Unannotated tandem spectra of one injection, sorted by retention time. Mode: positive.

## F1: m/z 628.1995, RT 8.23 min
223.061 24
285.008 30
297.093 15
300.057 13
355.068 34
356.067 18
371.103 100
372.095 16
373.095 23
445.117 18

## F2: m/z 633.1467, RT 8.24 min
96.922 13
225.060 15
255.113 15
285.999 14
325.979 14
359.024 15
591.386 18
609.045 13
631.399 20
633.153 100

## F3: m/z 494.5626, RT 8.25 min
242.288 8
256.269 11
271.317 8
284.188 7
307.197 6
355.258 7
365.178 7
479.237 8
492.332 9
494.569 100

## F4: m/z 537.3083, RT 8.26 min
173.096 2
241.160 2
264.834 2
281.125 2
281.297 3
282.305 2
284.238 2
316.999 2
535.378 2
537.306 100

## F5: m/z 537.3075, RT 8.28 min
192.109 10
204.002 12
209.109 14
239.252 13
282.274 23
336.217 10
393.223 10
399.217 13
500.366 10
537.309 100

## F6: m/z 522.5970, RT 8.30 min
107.964 4
216.922 3
254.298 4
268.300 3
270.290 7
270.321 10
339.202 4
429.930 5
477.296 4
522.596 100

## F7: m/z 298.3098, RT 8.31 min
127.111 54
173.121 80
184.877 50
239.140 67
239.242 100
241.144 84
241.247 49
257.240 66
258.247 45

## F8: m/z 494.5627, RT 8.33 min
101.074 8
164.918 7
247.073 8
267.077 6
270.314 9
318.819 6
351.252 6
491.409 5
492.386 7
494.566 100

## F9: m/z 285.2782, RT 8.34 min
103.082 100
121.076 84
127.111 78
216.919 51
228.088 45
261.899 30
267.233 60
279.895 75
283.231 52

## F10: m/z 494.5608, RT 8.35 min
225.975 22
242.279 12
308.160 16
311.842 10
362.832 12
457.325 10
479.382 11
491.306 14
492.207 13
494.566 100

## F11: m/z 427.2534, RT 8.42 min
183.993 16
197.004 39
214.008 15
228.995 26
247.047 14
278.068 16
279.087 19
281.073 19
407.405 17
427.251 100

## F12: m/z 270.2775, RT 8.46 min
255.067 6
270.276 100

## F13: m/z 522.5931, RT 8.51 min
95.087 4
109.102 7
264.130 2
270.311 5
298.351 3
299.352 4
309.031 4
386.174 3
520.565 2
522.596 100

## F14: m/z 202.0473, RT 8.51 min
97.993 18
134.045 16
156.164 12
202.047 100

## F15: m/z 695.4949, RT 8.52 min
207.210 10
208.206 7
278.247 7
299.268 7
333.147 7
523.468 100
524.477 39
525.479 8
551.508 9
693.609 11

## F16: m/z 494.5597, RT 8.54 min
162.895 9
193.081 5
268.298 8
271.307 6
290.827 7
327.095 5
343.270 7
367.275 6
492.478 6
494.560 100

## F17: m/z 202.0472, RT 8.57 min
95.015 7
202.047 100

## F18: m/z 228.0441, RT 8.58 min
114.035 21
228.045 100

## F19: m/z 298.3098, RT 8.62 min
200.128 91
235.892 79
257.238 88
263.235 100
266.251 62

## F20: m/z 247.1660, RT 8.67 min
124.066 21
124.087 100
125.089 56
189.111 37
202.078 14
206.988 15
247.164 80

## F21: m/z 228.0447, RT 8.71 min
189.114 13
200.973 24
204.966 12
228.043 100

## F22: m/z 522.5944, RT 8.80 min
97.104 2
109.104 3
110.104 2
256.944 1
270.313 2
298.351 3
299.343 2
519.279 2
520.246 2
522.595 100

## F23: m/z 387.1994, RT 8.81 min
107.966 25
214.106 32
233.175 17
339.319 17
341.193 15
368.218 21
371.229 18
385.202 16
385.293 32
387.194 100

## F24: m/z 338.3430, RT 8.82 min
93.070 52
111.118 100
149.063 75
181.055 52
198.186 78
247.235 86
254.240 53
301.168 62
336.197 61
336.321 71

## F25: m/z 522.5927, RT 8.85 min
111.112 2
139.151 2
157.163 2
270.319 7
278.998 2
298.352 3
308.809 2
378.296 2
520.576 2
522.594 100

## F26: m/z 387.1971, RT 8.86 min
101.060 15
175.052 14
246.983 12
341.190 13
380.028 10
382.160 7
385.233 26
385.285 14
385.332 11
387.195 100

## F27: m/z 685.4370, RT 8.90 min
99.082 29
157.120 17
264.271 13
353.125 17
407.314 14
439.192 15
591.374 15
609.401 13
645.983 14
685.434 100

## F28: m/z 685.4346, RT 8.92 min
81.030 22
175.137 14
233.181 18
291.225 15
337.955 18
495.434 27
553.333 15
668.872 15
683.488 14
685.441 100

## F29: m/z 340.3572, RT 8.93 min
123.940 10
125.139 16
163.070 9
197.042 10
225.052 9
266.130 9
281.139 9
323.319 9
338.348 8
340.352 100

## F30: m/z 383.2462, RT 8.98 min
89.938 18
137.061 21
315.214 28
338.301 16
342.224 100
343.226 18
344.245 16
365.143 16
381.179 20
381.287 18

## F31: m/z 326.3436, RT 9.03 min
98.092 63
211.085 84
234.907 62
256.255 100
268.286 24
284.296 65
285.108 46
292.241 26

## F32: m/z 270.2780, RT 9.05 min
109.101 6
177.064 5
195.098 6
226.214 6
229.998 5
237.188 3
237.225 6
247.899 5
270.278 100

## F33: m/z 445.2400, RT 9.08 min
179.177 15
271.126 25
289.175 17
331.085 21
369.292 13
399.224 16
428.302 12
443.303 13
443.355 16
445.239 100

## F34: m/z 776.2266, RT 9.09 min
195.001 39
223.066 34
225.048 27
285.009 35
299.062 45
355.069 81
371.101 100
372.099 56
445.120 41
446.121 30

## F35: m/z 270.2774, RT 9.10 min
151.112 4
163.156 5
209.144 2
229.138 4
230.098 7
243.054 7
254.243 4
270.277 100

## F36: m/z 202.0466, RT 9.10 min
87.033 24
127.080 18
160.957 8
202.045 100

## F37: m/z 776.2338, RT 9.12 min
195.000 33
223.063 29
299.055 23
355.069 34
371.097 100
372.101 37
373.102 17
429.085 18
445.121 22
773.526 20

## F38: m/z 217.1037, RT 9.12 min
135.926 23
163.145 4
199.061 12
215.144 9
217.105 100

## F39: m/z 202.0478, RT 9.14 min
177.948 18
179.979 15
196.985 14
202.049 100

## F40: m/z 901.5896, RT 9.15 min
151.109 7
165.905 9
299.239 7
300.260 13
313.270 8
314.276 12
527.246 6
645.341 15
660.370 8
901.581 100

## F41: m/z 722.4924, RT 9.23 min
327.077 19
383.138 28
439.200 37
495.264 59
496.270 21
551.324 35
607.388 30
663.450 100
664.455 48
685.439 28

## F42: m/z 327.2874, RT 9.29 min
89.055 75
123.122 61
175.136 57
179.076 56
243.881 44
268.200 100
283.129 72
285.287 71
311.163 54
325.149 56

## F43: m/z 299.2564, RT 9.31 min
99.115 91
137.130 100
193.158 76
225.101 71
238.145 74
240.240 64
243.235 54
244.204 66
263.231 59
267.005 69

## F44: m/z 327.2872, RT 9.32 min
85.105 8
95.084 10
123.077 10
261.864 9
270.281 7
271.257 7
325.154 8
327.287 100

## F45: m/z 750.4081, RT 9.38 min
521.213 5
579.530 24
580.540 11
693.345 12
694.340 10
695.343 8
709.377 100
710.386 38
711.383 51
712.387 11

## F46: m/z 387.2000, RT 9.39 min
234.963 11
243.195 17
246.984 19
255.117 5
295.216 13
369.260 5
385.178 10
385.216 14
385.258 39
387.205 100

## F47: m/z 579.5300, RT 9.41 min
88.053 17
95.088 19
109.095 18
124.120 18
189.114 19
194.195 17
261.161 24
367.144 17
577.351 21
579.531 100

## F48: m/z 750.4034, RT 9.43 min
579.524 20
580.531 12
653.341 7
693.348 26
694.350 8
695.346 15
709.379 100
710.385 48
711.379 49
712.375 17

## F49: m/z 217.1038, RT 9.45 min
192.971 19
217.104 100

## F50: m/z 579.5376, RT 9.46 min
197.185 16
271.122 23
311.141 15
381.268 22
394.289 20
400.990 20
577.303 15
577.442 16
577.554 17
579.531 100

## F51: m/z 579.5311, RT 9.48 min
166.099 27
279.165 19
283.263 15
297.133 18
310.162 15
313.283 13
536.498 26
541.415 14
577.342 16
579.539 100

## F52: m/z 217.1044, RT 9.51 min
111.118 14
174.960 14
176.954 11
194.966 9
199.094 11
212.033 8
217.104 100

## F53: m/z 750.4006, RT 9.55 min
233.171 11
257.137 7
443.219 8
565.522 10
579.537 65
580.535 20
581.534 12
709.377 100
710.378 62
711.397 29

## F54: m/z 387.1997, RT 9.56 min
143.110 21
190.980 18
229.115 25
295.128 20
309.137 19
339.321 22
346.977 18
369.183 25
371.233 21
387.195 100

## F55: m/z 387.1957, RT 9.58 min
239.164 17
277.184 36
305.981 11
331.186 31
341.187 23
350.172 14
370.307 19
371.035 17
385.178 11
387.194 100

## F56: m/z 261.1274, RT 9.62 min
98.965 67
113.066 100
199.165 83
233.901 50
242.202 19

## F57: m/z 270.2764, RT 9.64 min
100.075 11
190.120 5
208.023 8
217.078 6
245.952 6
270.277 100

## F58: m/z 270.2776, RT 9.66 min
131.069 2
184.091 3
255.124 2
255.189 4
270.278 100

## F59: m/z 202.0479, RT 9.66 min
117.981 9
156.989 8
177.999 7
179.976 10
196.965 12
197.979 6
202.048 100

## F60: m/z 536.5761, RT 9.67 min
109.100 10
235.204 7
251.040 13
281.295 7
282.276 39
284.294 8
285.297 13
475.318 9
534.332 7
536.583 100

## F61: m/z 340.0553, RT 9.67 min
123.115 26
135.114 24
180.138 29
221.230 32
244.119 24
254.254 29
271.970 36
282.265 32
338.330 58
340.057 100

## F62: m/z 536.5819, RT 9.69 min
95.051 23
111.112 26
135.114 28
282.278 100
284.051 32
299.298 43
326.372 21
371.158 27
471.792 21
534.583 50

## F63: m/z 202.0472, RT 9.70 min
89.987 8
156.995 7
161.965 6
178.935 3
178.961 9
179.984 8
198.001 6
202.049 100

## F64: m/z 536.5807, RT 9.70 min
107.971 5
282.277 11
283.278 8
298.271 6
372.095 7
399.809 6
489.786 6
520.125 6
530.148 6
536.577 100

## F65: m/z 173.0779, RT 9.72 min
140.109 16
167.947 18
173.076 100

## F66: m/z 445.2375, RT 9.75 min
135.115 18
172.929 17
183.063 14
216.115 13
263.113 14
267.120 14
301.969 13
443.296 13
443.334 14
445.241 100

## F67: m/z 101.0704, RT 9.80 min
88.999 26
101.070 100

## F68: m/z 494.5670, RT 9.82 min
84.044 4
147.052 4
215.124 5
298.348 7
309.354 4
336.795 4
408.744 4
441.845 5
447.292 5
494.567 100

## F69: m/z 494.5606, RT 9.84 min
166.098 5
187.952 6
229.809 5
298.364 5
335.185 5
350.977 4
438.255 6
488.829 4
492.981 5
494.563 100

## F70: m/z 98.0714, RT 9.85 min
97.078 26
98.069 100

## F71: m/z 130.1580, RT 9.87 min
88.077 18
121.967 44
130.159 100

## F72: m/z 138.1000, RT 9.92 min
88.875 3
121.076 2
138.100 100

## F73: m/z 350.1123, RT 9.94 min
227.031 19
229.017 11
268.061 73
269.058 17
270.062 35
308.857 11
309.087 100
310.085 20
311.088 67
348.189 14

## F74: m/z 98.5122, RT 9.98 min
87.006 100
90.949 75
92.948 93

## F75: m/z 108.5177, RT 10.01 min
87.007 86
91.899 38
98.016 100

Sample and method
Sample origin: Staphylococcus aureus
Instrument: maXis
Preparation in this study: Extraction with 50/50 ethyl acetate/methanol, cleanup on Oasis HLB SPE cartridges (30 mg), LC-MS/MS on a maXis instrument.
Material: bacterial isolate extract
Clinical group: atopic dermatitis
Extract: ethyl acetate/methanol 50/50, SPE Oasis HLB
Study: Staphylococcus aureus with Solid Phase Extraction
